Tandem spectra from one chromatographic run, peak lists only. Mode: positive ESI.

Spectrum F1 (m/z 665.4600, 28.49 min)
[496.4308,4]  [551.1337,7]  [552.2263,29]  [553.2014,32]  [607.4022,12]  [608.2800,58]  [609.2999,100]  [647.1727,17]  [648.4089,6]

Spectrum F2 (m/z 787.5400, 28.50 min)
[393.9156,7]  [418.9996,6]  [443.4152,6]  [449.8232,7]  [465.3023,6]  [491.4529,7]  [523.1357,6]  [540.4465,6]  [608.3658,9]  [613.3511,7]
[651.0830,7]  [655.4124,6]  [663.3815,16]  [664.2651,100]  [683.4514,7]  [685.2153,7]  [699.3174,6]  [729.3041,8]  [743.2356,10]  [746.0358,7]
[759.2037,9]  [769.3191,35]

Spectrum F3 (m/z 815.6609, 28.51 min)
[330.0889,10]  [367.2183,8]  [436.2670,8]  [450.0500,11]  [455.3310,10]  [477.5135,8]  [485.2195,8]  [518.5007,7]  [539.1775,10]  [546.6375,10]
[567.1978,11]  [654.4321,8]  [726.2269,8]  [747.5968,9]  [755.9760,9]  [758.4683,100]  [770.2067,26]  [773.4771,8]  [774.3815,13]  [798.2418,38]
[798.8280,23]  [807.2986,8]

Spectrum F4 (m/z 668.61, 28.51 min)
[322.2274,26]  [378.1645,32]  [399.2898,32]  [407.2212,38]  [471.3677,22]  [489.9458,24]  [491.3200,30]  [501.2805,23]  [506.2819,38]  [540.8953,32]
[579.3040,32]  [587.4863,28]  [597.5108,24]  [622.4260,32]  [624.2848,28]  [627.2841,40]  [637.6442,69]  [650.4011,98]  [651.0818,100]  [651.5963,27]
[652.2024,23]  [668.6025,74]

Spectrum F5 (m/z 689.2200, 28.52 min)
[219.1132,16]  [377.4068,13]  [392.2715,17]  [433.4228,15]  [441.1882,24]  [485.4359,28]  [523.3791,39]  [524.2414,17]  [561.0616,21]  [574.9875,13]
[589.3322,15]  [621.4142,14]  [626.3605,13]  [628.3520,26]  [629.3898,31]  [643.5023,26]  [644.1587,20]  [645.1336,35]  [653.1127,20]  [661.0492,29]
[670.4731,100]  [671.4970,59]

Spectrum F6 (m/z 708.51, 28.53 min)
[607.3681,12]  [663.2829,100]

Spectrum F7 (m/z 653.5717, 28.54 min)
[200.9998,8]  [229.1856,4]  [233.1220,4]  [271.2215,4]  [344.2444,4]  [355.1263,6]  [356.1716,4]  [371.2633,6]  [383.2824,24]  [384.2094,5]
[389.2471,4]  [438.1546,3]  [494.4200,5]  [554.1297,6]  [557.1599,3]  [597.4471,3]  [608.2840,8]  [610.4626,5]  [618.1268,4]  [636.4197,18]
[637.2224,12]  [653.5766,100]

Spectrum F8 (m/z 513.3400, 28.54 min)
[333.0706,14]  [375.2946,19]  [400.4485,17]  [428.1806,11]  [439.3496,18]  [440.4824,11]  [441.2417,23]  [442.4095,16]  [453.0820,17]  [454.1908,20]
[455.1407,18]  [467.2450,21]  [468.4146,21]  [469.2477,69]  [470.2094,28]  [471.1324,29]  [472.1006,23]  [478.3802,10]  [485.0733,20]  [485.5811,11]
[495.1129,100]  [496.2565,66]

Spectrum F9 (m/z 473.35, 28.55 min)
[399.2562,6]  [402.0938,4]  [413.3015,88]  [429.1469,9]  [430.1994,6]  [431.2092,100]  [431.8827,5]  [437.3820,5]  [441.2962,5]  [445.1528,5]
[454.2266,4]  [455.1573,27]  [456.1709,18]

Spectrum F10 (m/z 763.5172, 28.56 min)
[302.0934,52]  [305.3286,35]  [389.1626,47]  [401.3004,32]  [413.2325,41]  [415.9061,56]  [417.3800,45]  [432.2080,40]  [483.0384,64]  [595.6408,78]
[607.1652,46]  [608.3095,36]  [688.3025,36]  [701.2123,44]  [718.4777,31]  [719.3401,63]  [721.9505,46]  [727.2911,81]  [727.8293,89]  [745.1448,100]
[745.6651,65]  [746.4269,38]

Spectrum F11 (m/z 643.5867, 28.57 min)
[310.1193,9]  [334.2922,9]  [339.1565,10]  [375.9486,10]  [384.1168,9]  [406.3757,9]  [415.3690,12]  [546.1274,9]  [567.4432,10]  [573.2974,9]
[579.2858,10]  [583.4400,8]  [584.4164,8]  [599.4844,26]  [600.2928,16]  [607.3898,10]  [608.0248,14]  [615.3648,16]  [616.4080,8]  [625.2067,100]
[626.2532,67]  [627.6860,12]

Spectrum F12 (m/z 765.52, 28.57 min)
[349.3235,28]  [392.9533,31]  [449.1603,39]  [451.4418,58]  [456.8033,28]  [464.2165,29]  [509.2234,35]  [565.4821,34]  [570.5313,37]  [616.0784,36]
[625.4053,50]  [631.5499,31]  [637.4025,43]  [664.3659,45]  [666.2359,39]  [683.6480,64]  [689.6580,32]  [715.2238,60]  [722.3765,78]  [729.1733,36]
[747.1931,100]  [747.8936,43]

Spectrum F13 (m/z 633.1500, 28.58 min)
[321.2509,25]  [349.0907,23]  [419.3693,17]  [449.3179,21]  [470.5342,20]  [487.3205,20]  [490.3335,19]  [507.1005,17]  [530.3808,15]  [553.4549,16]
[557.5703,20]  [567.7052,16]  [570.0980,21]  [587.1194,22]  [589.3218,37]  [591.7566,18]  [601.1430,26]  [604.4700,13]  [605.1314,27]  [614.3570,100]
[615.4128,49]  [617.1552,14]

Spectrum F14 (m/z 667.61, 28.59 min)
[337.1473,18]  [375.3047,18]  [377.3031,16]  [389.4436,15]  [421.2636,23]  [491.2393,19]  [495.0362,13]  [539.5042,24]  [577.1808,19]  [593.4578,19]
[597.5040,18]  [605.2004,13]  [620.6855,25]  [621.4696,13]  [622.3898,17]  [623.3591,23]  [624.2737,14]  [626.4020,47]  [631.0007,26]  [640.2343,19]
[649.1280,100]  [650.2216,82]

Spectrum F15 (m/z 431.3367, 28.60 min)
[362.7909,4]  [387.2098,8]  [388.1314,6]  [403.1574,5]  [413.2370,100]  [414.1722,18]

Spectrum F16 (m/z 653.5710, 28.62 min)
[201.0154,11]  [202.9985,10]  [341.3018,10]  [345.1979,14]  [347.1973,15]  [355.1936,17]  [369.1298,9]  [377.1829,9]  [383.3260,54]  [389.2195,25]
[400.6949,10]  [401.3138,14]  [473.3035,100]  [565.3790,9]  [573.2396,11]  [606.8851,13]  [608.2928,10]  [609.4661,15]  [617.2889,9]  [625.1356,12]
[635.2673,74]  [636.3682,32]

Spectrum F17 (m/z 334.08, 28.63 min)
[216.1631,7]  [246.3036,8]  [247.3082,8]  [248.0460,7]  [262.1927,10]  [272.0352,20]  [273.1217,9]  [274.2082,15]  [274.9775,11]  [276.1826,7]
[288.1594,32]  [289.1020,19]  [290.1849,18]  [291.1716,11]  [292.1458,17]  [298.1403,14]  [302.1146,7]  [306.1720,30]  [315.0822,43]  [316.1340,100]
[317.0233,17]  [319.1988,8]

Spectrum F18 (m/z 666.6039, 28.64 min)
[290.2196,14]  [334.0600,13]  [497.3484,13]  [521.2896,14]  [553.2336,22]  [554.3368,49]  [558.1619,13]  [582.3796,13]  [602.3936,33]  [607.4852,16]
[609.0963,16]  [610.3293,100]  [620.0260,17]  [621.1603,33]  [622.0836,49]  [623.2847,44]  [624.3137,13]  [625.6593,14]  [630.0474,27]  [636.2671,14]
[648.2883,73]  [649.1852,93]

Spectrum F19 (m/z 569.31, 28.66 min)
[359.1948,2]  [433.2528,2]  [458.9997,2]  [463.1920,2]  [483.3200,2]  [497.3664,3]  [508.4401,3]  [509.3894,2]  [510.0511,2]  [512.4460,2]
[522.6712,3]  [523.3714,2]  [525.2440,6]  [526.2063,2]  [533.1127,2]  [537.2360,2]  [539.4658,3]  [541.2109,3]  [550.3594,5]  [551.2958,11]
[552.0604,6]  [569.3052,100]

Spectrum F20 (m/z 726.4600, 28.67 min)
[386.4303,4]  [431.0770,100]  [432.0817,53]  [449.2401,12]  [457.1084,5]  [472.0454,6]  [473.3722,8]  [478.1377,4]  [509.2174,5]  [513.5417,6]
[580.0405,5]  [606.3112,5]  [680.0677,7]  [680.8301,10]  [683.0512,13]  [686.2432,8]  [708.2849,18]  [709.5242,12]

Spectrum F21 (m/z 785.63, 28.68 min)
[381.4694,11]  [417.3831,16]  [489.3716,46]  [491.3338,12]  [554.4551,13]  [608.4476,11]  [639.1429,15]  [655.6362,19]  [659.0975,16]  [661.1075,14]
[682.7442,20]  [683.3807,19]  [697.5416,10]  [701.3997,15]  [703.5145,17]  [709.3764,10]  [725.3708,16]  [743.4646,100]  [749.2006,12]  [757.4531,21]
[767.0463,42]  [767.6437,26]

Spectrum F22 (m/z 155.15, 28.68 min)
[72.8892,100]  [112.9846,7]  [126.9885,6]  [136.9325,6]  [138.0768,5]

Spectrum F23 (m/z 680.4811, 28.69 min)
[304.2597,17]  [335.1663,16]  [349.7463,17]  [388.1863,15]  [413.0616,20]  [453.2607,32]  [489.3340,14]  [513.1996,30]  [521.3092,24]  [522.2156,17]
[553.3312,36]  [585.9580,15]  [621.1151,21]  [623.1044,20]  [635.2490,20]  [639.3268,24]  [651.4562,25]  [652.4606,20]  [653.6064,30]  [662.5026,26]
[663.3368,100]  [664.5153,29]

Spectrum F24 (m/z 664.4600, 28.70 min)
[551.2592,21]  [552.2702,38]  [607.3367,52]  [608.2831,100]

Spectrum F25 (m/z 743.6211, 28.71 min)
[345.4124,8]  [411.1578,8]  [435.3073,11]  [467.7197,14]  [473.1605,11]  [479.1392,15]  [483.7676,13]  [489.4554,12]  [553.2129,9]  [569.3297,10]
[573.4199,9]  [582.1629,11]  [583.4270,11]  [630.4170,10]  [656.4410,12]  [681.4592,12]  [683.4628,8]  [685.3528,8]  [712.5485,10]  [725.3922,100]
[726.0892,11]  [726.7562,11]

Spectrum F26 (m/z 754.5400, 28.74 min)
[480.5416,5]  [549.2670,6]  [570.9736,9]  [571.5804,6]  [674.8207,6]  [691.2470,6]  [695.4001,100]  [736.2687,12]

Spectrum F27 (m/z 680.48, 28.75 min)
[288.9980,20]  [371.1570,20]  [414.3282,14]  [444.4496,17]  [477.4242,18]  [488.0606,16]  [495.4144,19]  [548.2283,33]  [552.2548,21]  [579.6105,16]
[592.1310,20]  [620.2888,30]  [621.0227,19]  [635.1995,35]  [636.3127,23]  [637.4122,18]  [644.4549,16]  [647.6826,14]  [649.8562,15]  [661.7434,54]
[662.4044,59]  [663.2405,100]

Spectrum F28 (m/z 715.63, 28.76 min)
[259.2728,10]  [331.1168,18]  [369.2633,18]  [391.2227,14]  [421.3790,20]  [481.5644,9]  [548.9259,9]  [573.1193,10]  [586.9474,24]  [595.3585,20]
[601.3176,15]  [623.6017,9]  [633.8374,14]  [639.4799,11]  [647.4721,15]  [654.9919,16]  [657.3862,22]  [669.5107,12]  [673.5321,11]  [679.4735,14]
[697.2888,100]  [698.2698,29]

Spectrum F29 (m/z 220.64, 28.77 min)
[136.0990,10]  [138.0820,9]  [148.1562,8]  [149.0408,12]  [149.8989,18]  [161.0070,12]  [162.0285,26]  [163.1160,15]  [164.0874,16]  [174.0392,17]
[175.0763,19]  [176.0672,22]  [177.1682,33]  [178.1460,42]  [179.0420,39]  [190.0152,12]  [191.1005,8]  [192.0504,31]  [192.9824,19]  [202.0870,100]
[203.0995,93]  [204.1163,52]

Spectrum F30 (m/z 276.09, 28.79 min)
[192.2210,9]  [202.1062,9]  [214.1795,9]  [216.0900,20]  [216.9492,13]  [218.1995,9]  [230.1753,32]  [230.9490,15]  [232.1086,21]  [233.0513,12]
[234.1691,17]  [240.1261,8]  [243.2515,8]  [244.2457,13]  [245.1140,14]  [246.1667,7]  [247.1533,11]  [248.1048,15]  [257.0820,25]  [258.0992,100]
[259.1553,22]  [261.2162,8]

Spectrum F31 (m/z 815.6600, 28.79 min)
[281.2336,5]  [361.9980,7]  [367.2673,6]  [373.1498,6]  [439.2529,9]  [447.2625,6]  [494.2460,6]  [511.3295,7]  [600.3538,7]  [643.2939,18]
[683.3870,10]  [701.1260,11]  [709.4899,6]  [757.0836,28]  [757.6278,100]  [759.5231,7]  [771.5028,8]  [773.2309,38]  [775.2835,6]  [777.2982,6]
[797.2526,11]  [797.7688,10]

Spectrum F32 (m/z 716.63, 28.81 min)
[307.2883,35]  [346.2823,53]  [360.3088,35]  [388.0773,27]  [405.2186,34]  [407.3428,24]  [433.3728,24]  [479.4683,21]  [559.4206,37]  [572.9556,21]
[581.0854,53]  [615.4097,26]  [632.2458,25]  [656.6526,20]  [658.6291,39]  [670.0081,35]  [672.4681,32]  [674.3929,27]  [684.3386,26]  [689.3715,43]
[698.3580,100]  [699.2562,72]

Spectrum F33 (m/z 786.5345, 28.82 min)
[607.4244,5]  [658.3305,4]  [663.3157,100]  [684.0889,7]  [742.3297,8]  [744.2142,6]  [767.7365,6]  [768.3320,8]

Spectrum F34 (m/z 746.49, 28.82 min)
[354.0410,8]  [370.1342,8]  [398.4097,7]  [402.1597,6]  [446.0554,6]  [457.5304,7]  [464.3028,7]  [495.7460,6]  [590.1472,7]  [596.4406,8]
[604.3807,7]  [618.0887,6]  [630.3008,8]  [663.2859,100]  [671.2836,8]  [674.2534,6]  [700.1364,11]  [702.6151,9]  [718.2930,8]  [727.3843,9]
[728.2401,13]  [728.8463,16]

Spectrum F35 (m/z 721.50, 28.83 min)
[267.1101,19]  [273.2776,34]  [281.1656,20]  [328.0646,17]  [360.2465,20]  [385.3832,20]  [417.9724,22]  [449.1534,28]  [555.3950,19]  [577.1470,41]
[633.1207,38]  [641.2894,23]  [653.7303,30]  [659.4265,20]  [661.4968,32]  [677.3234,41]  [678.1603,36]  [685.3111,57]  [691.5194,17]  [692.5678,26]
[699.0862,16]  [703.2966,100]

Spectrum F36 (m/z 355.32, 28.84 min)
[295.1497,7]  [296.1912,4]  [313.1660,100]  [314.1055,56]  [330.9599,26]  [332.0937,14]  [337.1004,4]

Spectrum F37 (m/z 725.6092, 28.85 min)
[295.0782,4]  [343.1313,4]  [350.2681,4]  [371.1666,6]  [377.0453,5]  [402.3213,4]  [431.0826,100]  [445.1358,20]  [449.2297,14]  [473.3083,8]
[509.4632,4]  [535.2982,5]  [553.3705,7]  [637.3583,5]  [679.3697,4]  [681.3978,8]  [683.1882,5]  [689.5951,6]  [707.1000,10]  [707.6234,17]
[708.2837,10]

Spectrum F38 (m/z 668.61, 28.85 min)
[274.9991,11]  [293.1118,12]  [340.1120,17]  [345.3620,11]  [390.2479,18]  [448.3700,15]  [523.4136,24]  [570.2875,11]  [578.3054,13]  [581.3512,17]
[595.3138,27]  [597.3145,14]  [605.2814,32]  [607.4444,26]  [622.6118,13]  [623.3072,12]  [624.4412,53]  [625.4157,42]  [627.5757,15]  [650.3100,100]
[651.2543,72]  [653.4352,12]

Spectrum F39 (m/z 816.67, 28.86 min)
[364.3682,12]  [372.1681,13]  [375.3444,16]  [385.4277,10]  [440.3702,13]  [453.2086,11]  [492.5588,10]  [504.5185,16]  [510.2524,12]  [557.1486,18]
[560.1849,10]  [617.0659,9]  [686.6537,17]  [696.1812,10]  [725.8391,16]  [726.5851,13]  [745.3882,14]  [758.4413,100]  [774.5715,41]  [780.1809,17]
[798.0223,29]  [800.9001,14]

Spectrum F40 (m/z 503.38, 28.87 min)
[193.0192,33]  [207.0646,10]  [209.0367,8]  [389.2864,7]  [415.3990,10]  [423.2743,14]  [441.2652,10]  [444.1989,9]  [445.4402,7]  [455.1812,10]
[457.2253,13]  [458.1062,12]  [459.2505,21]  [460.2614,19]  [461.3665,13]  [467.2798,10]  [473.3555,12]  [475.2241,11]  [485.1925,87]  [486.2204,57]
[487.2137,100]  [488.3788,10]

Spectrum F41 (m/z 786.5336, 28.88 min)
[332.1894,8]  [341.2956,8]  [383.1377,9]  [424.0751,11]  [437.1247,8]  [439.0927,18]  [457.3536,14]  [509.3477,9]  [555.2885,11]  [643.3950,7]
[659.4299,13]  [663.3709,30]  [664.4260,100]  [667.3120,14]  [684.2094,10]  [685.3100,10]  [702.8963,15]  [729.6437,7]  [745.4695,10]  [751.3512,13]
[755.6285,11]  [769.6331,17]

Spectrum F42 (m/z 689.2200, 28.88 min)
[289.1053,24]  [343.9424,22]  [363.2577,25]  [382.4669,23]  [383.2539,23]  [397.3650,37]  [398.1175,23]  [432.1273,26]  [435.2430,30]  [520.3721,32]
[523.1602,43]  [596.3602,44]  [620.8185,27]  [622.6982,23]  [629.3912,25]  [642.2291,31]  [643.1437,67]  [644.2363,46]  [653.7054,49]  [669.9906,23]
[670.5034,82]  [671.3885,100]

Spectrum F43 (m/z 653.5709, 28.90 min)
[201.0758,49]  [219.1174,46]  [220.1468,21]  [322.3326,21]  [355.2162,20]  [371.4304,19]  [374.3544,21]  [383.1989,100]  [384.1062,57]  [402.0461,33]
[540.4471,20]  [564.3518,20]  [566.1843,29]  [580.3298,21]  [597.1501,18]  [608.3064,23]  [618.5038,57]  [619.4459,20]  [624.6131,19]  [626.6005,21]
[636.0144,36]  [636.5927,81]

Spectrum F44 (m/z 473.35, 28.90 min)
[411.2797,6]  [413.2301,100]  [414.1052,9]  [427.2239,11]  [429.2095,14]  [430.2248,10]  [431.2365,91]  [437.0921,6]  [445.1739,5]  [446.2982,7]
[454.1546,6]  [455.2176,42]  [456.1746,20]

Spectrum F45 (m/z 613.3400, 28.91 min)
[223.1651,11]  [276.1143,8]  [301.1931,12]  [311.2202,8]  [356.8867,10]  [386.1287,10]  [430.0176,11]  [446.8653,7]  [451.4801,14]  [475.8358,10]
[525.2236,12]  [549.6116,9]  [553.5606,11]  [554.3327,9]  [568.2640,8]  [569.0300,16]  [570.3422,14]  [571.1218,11]  [583.2260,9]  [594.4832,17]
[595.3364,100]  [596.3196,30]

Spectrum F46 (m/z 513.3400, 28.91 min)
[295.1823,10]  [341.1918,8]  [367.1843,10]  [428.2890,7]  [439.2084,10]  [441.1214,28]  [444.2985,9]  [445.1082,13]  [452.2465,15]  [453.3478,19]
[455.1460,12]  [468.3356,15]  [469.1539,51]  [470.3242,16]  [474.2227,7]  [477.2441,16]  [484.4854,10]  [485.1663,14]  [494.7476,25]  [495.2639,100]
[496.1348,58]  [497.2460,9]

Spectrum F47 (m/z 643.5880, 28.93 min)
[328.1560,9]  [354.8940,14]  [375.0639,10]  [381.1136,13]  [418.1224,13]  [442.5013,10]  [450.2423,8]  [506.9898,9]  [526.1018,9]  [570.3621,11]
[582.2925,20]  [583.1183,16]  [584.3360,9]  [597.0479,12]  [599.2692,43]  [600.2833,11]  [608.1423,10]  [612.8638,11]  [615.3110,31]  [625.1891,100]
[626.2258,35]  [634.0019,20]

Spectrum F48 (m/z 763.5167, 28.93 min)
[414.0777,13]  [426.2119,15]  [439.2015,13]  [451.2035,11]  [477.2932,11]  [482.5398,11]  [517.3969,12]  [549.3187,12]  [589.0723,21]  [635.2729,22]
[644.6580,18]  [648.3417,13]  [665.4371,11]  [671.4022,11]  [676.2794,15]  [700.3982,16]  [703.1845,12]  [704.0439,18]  [719.1107,33]  [727.1840,16]
[745.1498,100]  [746.1342,10]

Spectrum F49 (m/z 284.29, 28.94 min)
[87.9372,20]  [101.9310,49]  [115.9967,26]  [129.8746,18]  [158.1555,15]  [200.1619,13]  [214.2296,25]  [223.9972,15]  [228.1660,27]  [239.1223,17]
[240.0787,34]  [241.1115,21]  [242.0994,48]  [243.0776,17]  [252.0538,25]  [254.1636,15]  [256.1442,62]  [257.1750,14]  [266.1499,100]  [267.0167,50]
[268.2351,13]  [269.1991,22]

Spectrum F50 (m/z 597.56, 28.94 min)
[205.1557,19]  [285.1587,23]  [312.2683,16]  [395.3631,21]  [477.2989,19]  [484.4787,37]  [517.3144,17]  [529.4155,33]  [534.2055,16]  [537.2715,21]
[538.1550,23]  [539.2832,16]  [551.3917,72]  [552.4799,41]  [553.5349,58]  [562.3003,36]  [569.4460,33]  [570.4907,43]  [578.5248,39]  [579.0622,100]
[579.5782,91]  [580.2908,63]

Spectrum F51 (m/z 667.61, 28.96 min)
[227.1253,11]  [281.3269,11]  [307.1241,11]  [396.2335,22]  [424.3325,13]  [457.1120,13]  [507.4283,11]  [534.5674,14]  [538.8168,14]  [582.2710,14]
[596.7262,14]  [604.5449,14]  [605.5149,18]  [609.3937,17]  [610.3163,12]  [623.3099,38]  [624.5444,27]  [631.4863,10]  [635.1628,14]  [639.9808,17]
[649.1804,100]  [650.4554,45]

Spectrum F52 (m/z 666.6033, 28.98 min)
[344.0039,13]  [374.1971,19]  [467.4190,15]  [477.3714,13]  [520.1733,13]  [521.1586,15]  [529.7628,18]  [531.0117,21]  [538.4193,14]  [554.4293,41]
[577.4423,20]  [598.3354,21]  [602.3173,13]  [606.2170,19]  [609.5232,31]  [610.1389,47]  [620.0748,14]  [621.1094,32]  [630.5449,32]  [631.2675,18]
[648.3241,100]  [649.4973,38]

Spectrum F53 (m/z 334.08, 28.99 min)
[248.1087,1]  [249.1628,1]  [259.1808,1]  [271.1357,1]  [272.1347,1]  [274.1369,1]  [275.2443,1]  [287.1976,1]  [288.1385,3]  [289.1894,1]
[290.2015,2]  [291.1995,1]  [292.2318,1]  [298.1588,1]  [302.2078,1]  [304.2495,1]  [305.1568,1]  [306.2529,2]  [315.1796,4]  [316.2076,10]
[317.0753,1]  [334.0821,100]

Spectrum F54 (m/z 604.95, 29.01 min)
[330.3809,8]  [341.2698,9]  [360.2413,10]  [400.0645,9]  [406.3395,11]  [438.3514,12]  [454.1896,8]  [457.0992,11]  [474.8681,10]  [476.8981,11]
[478.7008,8]  [508.5733,11]  [545.4156,12]  [558.5643,8]  [559.2256,18]  [560.1919,31]  [561.2451,31]  [568.1929,8]  [575.3311,11]  [586.2693,23]
[587.2647,100]  [595.7284,8]

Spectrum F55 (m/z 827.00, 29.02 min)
[270.3017,33]  [294.2381,48]  [376.0313,64]  [376.7098,42]  [408.0788,36]  [416.1498,68]  [417.1652,50]  [421.1404,36]  [424.2954,60]  [461.3315,45]
[468.1494,50]  [496.0846,56]  [518.3971,35]  [522.2325,50]  [572.3565,58]  [652.2228,64]  [698.7281,53]  [758.9042,33]  [765.2787,67]  [765.8782,33]
[782.4930,54]  [808.4411,100]

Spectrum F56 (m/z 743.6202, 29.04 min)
[339.0350,8]  [377.4068,13]  [452.9131,7]  [489.2069,24]  [560.2229,8]  [599.4312,19]  [608.4095,9]  [658.5481,10]  [661.3265,6]  [673.6141,6]
[675.3130,6]  [681.4869,17]  [682.2324,10]  [683.4128,14]  [693.4302,7]  [697.6124,7]  [698.6329,6]  [699.3787,10]  [714.1644,7]  [725.3404,100]
[726.1962,8]  [727.4814,11]

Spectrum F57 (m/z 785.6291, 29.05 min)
[357.2173,14]  [403.2603,21]  [433.0637,22]  [489.2261,28]  [533.0742,13]  [593.1142,12]  [607.4955,17]  [625.4205,12]  [658.2615,19]  [661.7599,19]
[667.3167,14]  [683.1092,100]  [704.8941,21]  [723.6248,18]  [725.4897,28]  [727.4114,30]  [739.3939,14]  [741.4201,21]  [743.4805,71]  [749.2460,17]
[767.0817,22]  [767.6033,15]

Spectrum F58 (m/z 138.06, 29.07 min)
[55.9422,23]  [79.8726,5]  [82.0189,12]  [82.8923,12]  [95.0348,5]  [95.9688,99]  [108.9453,6]  [110.0431,95]  [110.9266,40]  [114.9715,16]
[117.0213,52]  [120.0733,100]  [120.9802,98]  [123.0952,37]

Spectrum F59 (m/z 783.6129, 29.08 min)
[281.1749,14]  [374.0071,19]  [375.4055,16]  [391.2607,15]  [407.9695,28]  [409.0177,22]  [436.1694,14]  [451.3177,19]  [467.3237,43]  [491.2266,15]
[525.6827,18]  [600.2997,19]  [610.3040,15]  [639.3981,19]  [655.4197,17]  [656.5561,26]  [664.2261,19]  [675.3321,33]  [739.3344,38]  [739.9817,19]
[764.6502,40]  [765.6036,100]

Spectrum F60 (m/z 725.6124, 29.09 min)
[354.6524,12]  [385.1294,13]  [428.4474,14]  [431.2365,79]  [432.1858,100]  [433.1289,15]  [445.2055,17]  [449.0626,20]  [450.0587,24]  [510.5772,11]
[527.2044,20]  [536.2793,13]  [550.2177,12]  [571.4720,11]  [659.2620,14]  [679.9661,20]  [682.1058,22]  [690.6343,11]  [695.2371,17]  [696.3214,13]
[698.2083,11]  [708.3942,34]

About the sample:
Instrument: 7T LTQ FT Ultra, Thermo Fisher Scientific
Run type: pooled QC
Method: reverse phase LC, positive ESI, FT-ICR
Data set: MetaboLights MTBLS281 - GNPS Sponge exhalent seawater contains a unique chemical profile of dissolved organic matter
